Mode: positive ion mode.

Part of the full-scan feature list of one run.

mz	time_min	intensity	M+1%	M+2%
217.864	17.99	1.5e1	-	-
136.462	17.99	2.0e1	-	-
300.896	17.99	1.8e1	-	-
304.897	18.00	4.4e1	-	-
276.903	18.00	3.4e1	-	-
480.728	18.00	2.4e1	-	-
597.646	18.00	1.7e1	-	-
296.842	18.00	1.3e1	-	-
143.962	18.01	3.5e1	-	-
260.880	18.01	2.8e1	-	-
554.717	18.02	1.3e1	-	-
217.864	18.03	1.5e1	-	-
334.783	18.03	1.1e1	-	-
183.996	18.04	2.0e1	-	-
230.891	18.05	1.7e1	-	-
102.092	18.05	1.2e1	-	-
412.776	18.05	1.1e1	-	-
184.985	18.05	2.3e1	-	-
244.871	18.05	2.2e1	-	-
238.378	18.05	1.9e1	-	-
509.722	18.06	2.6e1	-	-
480.722	18.07	3.3e1	-	-
126.964	18.07	1.6e1	-	-
193.930	18.07	1.3e1	-	-
185.986	18.08	3.8e1	-	-
244.875	18.09	3.8e1	-	-
131.973	18.09	2.4e1	-	-
115.970	18.10	4.8e1	-	-
100.509	18.10	2.0e1	-	-
136.464	18.11	1.4e1	-	-
597.644	18.11	1.4e1	-	-
305.907	18.12	2.9e1	-	-
512.838	18.12	1.7e1	-	-
410.784	18.13	1.2e1	-	-
406.797	18.14	1.3e1	-	-
149.954	18.15	1.5e1	-	-
408.794	18.16	5.5e1	-	-
185.990	18.16	3.7e1	-	-
271.897	18.16	1.1e1	-	-
270.886	18.16	1.0e1	-	-
